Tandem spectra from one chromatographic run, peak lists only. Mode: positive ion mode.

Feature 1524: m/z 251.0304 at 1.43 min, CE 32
over 40%:
176.989 233.015
10 to 40%:
158.978 195.000 215.005
up to 10%:
70.065 130.981 159.045 174.973 213.015

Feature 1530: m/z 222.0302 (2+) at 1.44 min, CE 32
over 40%:
126.017 135.022 138.055
10 to 40%:
84.044 117.011 126.055 144.066 168.067 181.017 186.077 190.022 204.087 225.044
up to 10%:
59.050 98.060 104.993 113.999 126.518 129.018 135.523 144.026 159.048 168.029 233.013 251.026

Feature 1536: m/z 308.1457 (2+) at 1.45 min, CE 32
over 40%:
70.065 116.071
10 to 40%:
87.055 88.039 386.209 501.216
up to 10%:
70.029 98.024 112.088 161.046 196.062 255.111 270.113 272.133 282.608 291.121 327.144 352.127 369.152 441.189 442.170 466.172 467.160 483.196 484.187 500.222 502.221 511.225

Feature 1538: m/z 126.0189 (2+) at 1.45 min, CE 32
over 40%:
84.044 108.044
10 to 40%:
80.049 98.060 104.993 109.028 113.999
up to 10%:
56.049 57.033 69.033 70.064 71.048 81.033 81.044 82.064 84.080 99.043 113.017 126.019 134.941 152.950

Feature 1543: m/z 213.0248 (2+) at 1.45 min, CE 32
over 40%:
126.017 135.022
10 to 40%:
95.013 104.993 110.071 113.998 117.011
up to 10%:
95.987 126.517 129.139 135.523 159.047 174.972 177.059 195.016 196.059 230.981

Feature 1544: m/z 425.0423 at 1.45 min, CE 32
over 40%:
251.026
10 to 40%:
233.015 269.037
up to 10%:
158.979 176.989 195.000 215.004 407.030

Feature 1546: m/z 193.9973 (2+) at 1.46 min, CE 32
over 40%:
115.994 125.000
10 to 40%:
106.989 111.007 135.044 139.003 149.000 158.005 186.992 212.971 230.981
up to 10%:
67.018 80.002 85.028 89.007 113.023 116.496 125.501 130.022 135.002 140.007 140.986 150.970 157.015 168.982 175.988 184.992 205.001

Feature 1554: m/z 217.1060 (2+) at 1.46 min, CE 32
over 40%:
116.071
10 to 40%:
74.060
up to 10%:
70.065 199.108

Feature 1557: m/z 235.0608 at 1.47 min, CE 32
over 40%:
235.061
up to 10%:
134.025 217.050

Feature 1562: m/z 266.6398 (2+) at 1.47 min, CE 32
over 40%:
72.081 433.204
10 to 40%:
55.055 70.065 84.044 102.055 130.050 239.150 248.988 256.178 415.194
up to 10%:
112.087 148.061 157.109 168.924 241.082 241.132 243.638 259.093 286.152 287.136 304.163 357.226 385.220 387.193 397.183 416.180 434.209

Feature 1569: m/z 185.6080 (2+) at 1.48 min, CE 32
over 40%:
126.055 156.077
10 to 40%:
56.050 58.065 74.060 84.044 110.071 138.055 144.066 251.150 269.161
up to 10%:
86.097 98.061 157.080 166.062 168.065 249.134 295.141

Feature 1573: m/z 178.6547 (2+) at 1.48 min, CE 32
over 40%:
144.102 160.049
10 to 40%:
74.953 78.985 79.984 84.960 85.076 96.995 97.995 98.097 105.935 112.112 118.943 129.138 132.958 135.011 136.011 137.008 159.946 161.012 161.045
up to 10%:
80.981 98.992 104.963 132.018 133.017 141.935 163.941

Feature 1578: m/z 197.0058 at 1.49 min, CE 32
over 40%:
197.004
10 to 40%:
122.320

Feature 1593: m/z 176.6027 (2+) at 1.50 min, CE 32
over 40%:
135.011 159.047
10 to 40%:
78.985 96.995 156.077
up to 10%:
56.050 58.065 84.044 105.000 110.072 114.984 117.000 131.019 133.032 147.047

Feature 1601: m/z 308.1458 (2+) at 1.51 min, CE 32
over 40%:
70.065 87.055 116.071 386.215
10 to 40%:
70.029 88.039 99.008 168.029 185.055 441.182 442.172 501.238
up to 10%:
112.087 167.045 196.061 226.129 270.115 272.136 278.629 282.605 291.121 327.140 387.210 466.165 467.159 483.196 484.185 511.225

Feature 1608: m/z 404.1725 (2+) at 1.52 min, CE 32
over 40%:
110.071
10 to 40%:
156.077 164.118 209.140 237.135 404.173
up to 10%:
138.066 253.093 271.106 571.216

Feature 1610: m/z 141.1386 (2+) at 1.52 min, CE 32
over 40%:
84.081 103.088 104.096 110.035 110.097 116.966 128.046 130.982 132.625
10 to 40%:
58.065 68.997 70.065 72.081 80.945 82.066 83.073 96.044 96.081 96.963 98.096 103.591 112.112 113.018 123.056 131.955 133.125 136.113 153.139

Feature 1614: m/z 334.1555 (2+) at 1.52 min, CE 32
over 40%:
136.076
10 to 40%:
84.044 84.081 110.072 119.050 129.102 504.241
up to 10%:
88.039 91.054 130.087 137.079 147.044 147.076 147.112 169.057 170.061 171.062 198.122 226.119 244.135 261.117 358.171 364.167 487.207 505.241

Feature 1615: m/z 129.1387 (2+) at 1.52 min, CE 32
over 40%:
84.044
10 to 40%:
84.081 112.112
up to 10%:
68.997 85.028 129.138

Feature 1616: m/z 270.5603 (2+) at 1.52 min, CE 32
over 40%:
56.050 136.076 224.970 242.981 252.965
10 to 40%:
55.935 70.065 72.937 84.081 89.940 105.934 110.071 113.951 131.961 147.044 156.077 169.061 169.964 183.980 185.024 197.984 203.034 208.974 226.963 241.975 251.959 253.082 287.980

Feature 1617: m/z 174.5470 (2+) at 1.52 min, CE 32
over 40%:
139.003
10 to 40%:
60.056 70.065 84.960 111.008 116.071 129.018 157.013
up to 10%:
56.965 68.997 100.991 101.023 114.054 128.986 130.098 132.957 136.075 145.965 146.997 158.092 160.014 161.011 165.007

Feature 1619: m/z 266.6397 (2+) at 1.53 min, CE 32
over 40%:
72.081 248.989 433.206
10 to 40%:
70.065 84.044 102.055 130.050 148.061 168.925 174.059 239.150 256.179 385.221 415.194
up to 10%:
55.055 110.069 157.110 182.967 193.534 194.943 230.981 259.095 345.260 397.187

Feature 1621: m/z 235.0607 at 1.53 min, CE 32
over 40%:
235.061
up to 10%:
184.883 216.987 217.050

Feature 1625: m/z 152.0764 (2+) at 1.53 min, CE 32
over 40%:
110.035 136.014 154.025
up to 10%:
110.071 120.081 128.046 156.077

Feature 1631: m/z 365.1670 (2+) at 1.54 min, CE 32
over 40%:
70.065 87.055 116.071
10 to 40%:
70.029 88.039 98.024 184.073 208.999 227.009 347.046 348.140 386.219 501.239 615.271
up to 10%:
112.087 195.041 196.061 212.065 229.095 255.110 277.025 291.112 308.135 318.626 339.629 356.652 581.208 625.270

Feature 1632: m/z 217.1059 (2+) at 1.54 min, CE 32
over 40%:
116.071
10 to 40%:
74.060
up to 10%:
70.065 199.108

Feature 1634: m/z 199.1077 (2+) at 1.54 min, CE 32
over 40%:
84.044 116.071 199.108
10 to 40%:
70.065 74.097 114.055 153.074 153.103 181.098 184.968
up to 10%:
56.050 58.065 82.065 86.060 100.076 110.024 111.027 125.071 144.998 152.070 156.069 163.085 168.975 170.914 188.925 286.149

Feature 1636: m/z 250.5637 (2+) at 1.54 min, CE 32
over 40%:
85.029 86.032 87.033 153.041 186.022
10 to 40%:
60.081 70.065 84.081 103.039 105.043 130.983 136.077 191.080 204.034 222.978 232.122 232.976 233.022 240.984
up to 10%:
74.713 98.097 112.112 115.535 121.880 153.067 186.114 190.081

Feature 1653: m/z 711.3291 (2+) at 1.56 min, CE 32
over 40%:
110.071 711.331
10 to 40%:
164.118 209.140 237.135
up to 10%:
138.066 192.112 253.093 334.150 352.161 390.211 518.305 593.257 642.295 642.798 647.283 647.777 652.268 702.332 702.819 770.390 771.399 1057.437 1070.498 1185.534 1186.504 1284.579

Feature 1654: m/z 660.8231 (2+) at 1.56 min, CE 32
over 40%:
660.823
10 to 40%:
105.066 129.102 216.098
up to 10%:
101.071 130.050 147.076 181.061 186.124 199.072 203.102 217.080 231.098 234.108 240.137 299.136 317.144 419.222 553.276 587.790 618.322 651.818 652.315 652.815 746.416 875.466 1087.547 1105.561

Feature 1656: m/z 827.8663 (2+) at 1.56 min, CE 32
over 40%:
827.861
10 to 40%:
129.102
up to 10%:
167.092 181.062 195.087 199.073 209.091 216.098 226.122 243.147 244.092 314.134 331.123 662.811 709.826 710.318 720.321 725.281 766.345 766.830 767.338 775.345 775.838 818.863 819.361 819.855 919.378 1067.502

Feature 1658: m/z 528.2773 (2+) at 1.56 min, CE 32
over 40%:
129.102 519.273 528.278
10 to 40%:
84.044 84.081 110.071 130.050 147.077 195.086 234.108 419.222 519.772 556.279
up to 10%:
102.055 186.124 217.083 231.096 240.135 251.150 323.181 362.204 399.233 464.249 482.264 500.277 510.761 619.324 669.362

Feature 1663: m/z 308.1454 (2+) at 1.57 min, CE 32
over 40%:
70.065 87.055 116.071 136.076 244.992 247.044
10 to 40%:
54.466 70.029 88.039 124.440 223.438 238.019 246.059 254.013 324.916 386.215

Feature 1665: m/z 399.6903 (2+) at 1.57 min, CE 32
over 40%:
110.071 156.077 390.686 399.690
10 to 40%:
72.081 84.044 102.055 183.112 201.124 335.171 391.186
up to 10%:
70.065 83.060 112.087 115.086 211.108 239.150 241.130 249.098 267.108 367.207 367.682 376.688 385.217 486.271 514.261 615.311 643.303

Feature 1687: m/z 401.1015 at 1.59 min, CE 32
over 40%:
238.038 256.049 401.101
10 to 40%:
56.965 147.983 165.994 192.033 220.028
up to 10%:
110.071 156.077 184.005 194.049 202.016 206.013 224.023 356.080 383.092 384.075 391.690

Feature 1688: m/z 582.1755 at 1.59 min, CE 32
over 40%:
238.038 401.101
10 to 40%:
220.028 256.049
up to 10%:
56.965 147.984 165.993 192.034

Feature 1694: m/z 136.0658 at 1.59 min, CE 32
over 40%:
91.054 119.049
up to 10%:
118.064

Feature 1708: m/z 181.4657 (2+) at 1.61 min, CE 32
over 40%:
136.076 165.055
10 to 40%:
119.049 123.044 147.044
up to 10%:
91.054

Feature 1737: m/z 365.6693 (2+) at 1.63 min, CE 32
over 40%:
70.065 87.055 116.071
10 to 40%:
88.039 98.024 184.071 348.145 386.214 501.238
up to 10%:
70.029 112.087 142.062 167.045 195.040 196.061 212.064 229.093 246.075 255.108 291.106 308.132 318.622 339.629 356.656 466.172 581.199 598.230 615.274

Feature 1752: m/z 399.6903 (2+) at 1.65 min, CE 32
over 40%:
110.071 156.077 390.685 399.690
10 to 40%:
84.044 102.055 183.113 201.124 391.184
up to 10%:
70.065 72.081 112.087 115.086 211.108 239.152 241.130 267.108 335.169 367.206 367.683 368.189 385.215 486.269 496.248 514.263 597.289 615.308 643.308

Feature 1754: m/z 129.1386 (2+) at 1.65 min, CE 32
over 40%:
84.044 112.112 129.139
10 to 40%:
68.997 84.081
up to 10%:
58.065 72.081 83.049 83.070 87.007

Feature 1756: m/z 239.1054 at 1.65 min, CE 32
over 40%:
195.074 239.103
10 to 40%:
142.048
up to 10%:
88.076 98.021 100.076 131.118 152.038 221.091

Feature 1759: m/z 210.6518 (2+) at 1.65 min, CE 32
over 40%:
112.112 208.097
10 to 40%:
58.065 84.081 85.076 129.139 156.076 162.091 165.053 202.141 228.998 363.238
up to 10%:
70.066 72.081 74.060 84.045 110.072 123.045 129.018 133.016 136.076 144.998 149.962 164.108 183.150 196.922 209.100 213.206

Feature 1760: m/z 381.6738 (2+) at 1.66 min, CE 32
over 40%:
136.076 372.669
10 to 40%:
84.044 84.081 102.055 110.072 129.103 167.094 195.087 247.108 265.120 276.154 323.046 373.171
up to 10%:
122.072 148.062 150.067 178.063 202.087 235.622 259.130 288.145 317.155 323.183 363.665 364.158 441.185 470.240

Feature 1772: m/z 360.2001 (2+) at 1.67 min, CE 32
over 40%:
84.081 129.102 360.200
10 to 40%:
86.096 106.050 351.687
up to 10%:
60.045 85.084 198.124 219.136 226.119 240.135 241.119 244.129 285.167 293.681 299.167 307.679 337.152 351.194 352.187 355.158 373.173 462.254 486.258 501.267

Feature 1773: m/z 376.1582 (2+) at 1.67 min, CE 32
over 40%:
376.158
10 to 40%:
327.632
up to 10%:
70.065 87.055 110.072 112.087 116.071 117.073 134.027 155.975 157.990 173.985 185.986 195.086 225.978 242.014 243.990 261.092 294.112 319.125 328.134 357.984 366.100 367.644 386.211 500.221 632.281 729.322

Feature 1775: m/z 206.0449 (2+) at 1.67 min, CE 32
over 40%:
84.044 116.053 145.966 177.955 191.972
10 to 40%:
86.060 102.055 102.947 116.070 119.018 127.956 128.023 140.001 141.935 158.013 159.945 163.977 174.018 181.060 183.535 188.090 192.539 203.035 211.040 255.024 283.025
up to 10%:
83.930 193.033

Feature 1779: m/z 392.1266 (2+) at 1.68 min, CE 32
over 40%:
70.065 87.055 116.071 334.595 383.616 392.126
10 to 40%:
112.087 149.023 152.071 196.060 254.125 255.017 268.570 269.064 276.565 277.081 277.574 285.586 286.086 299.096 308.044 320.598 321.099 326.075 335.094 343.601 374.608 383.127

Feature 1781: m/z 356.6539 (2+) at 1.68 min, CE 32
over 40%:
70.065 110.071
10 to 40%:
72.081 84.045 84.081 87.055 88.039 116.071 209.141 237.136 351.917 352.162
up to 10%:
70.029 102.055 111.074 112.087 129.139 164.119 181.061 199.072 227.067 228.169 251.145 253.094 322.473 334.151 385.698 386.204

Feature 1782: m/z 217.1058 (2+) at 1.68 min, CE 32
over 40%:
116.071
10 to 40%:
74.060
up to 10%:
70.065 199.108

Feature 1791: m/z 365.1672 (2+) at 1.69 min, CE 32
over 40%:
70.065 87.055 116.071
10 to 40%:
88.039 184.072 348.141 501.240 615.258
up to 10%:
70.029 98.024 112.087 142.062 167.045 195.041 196.060 212.066 229.095 255.109 272.136 291.108 318.624 327.136 339.630 356.655 386.212 466.173 581.207 598.237

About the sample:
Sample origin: Homo sapiens
Mass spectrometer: Thermo Q Exactive HF-X Orbitrap
Study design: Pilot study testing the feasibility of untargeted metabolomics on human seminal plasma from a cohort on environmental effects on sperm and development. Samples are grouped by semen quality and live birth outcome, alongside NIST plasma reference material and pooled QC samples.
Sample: clinical group: normal semen quality; material: seminal plasma; birth outcome: Not-live birth; chromatography: Reversed phase; Acquity UPLC HSS T3 C18 (100 x 2.1mm, 1.8um); seminal quality: NSQ
Project: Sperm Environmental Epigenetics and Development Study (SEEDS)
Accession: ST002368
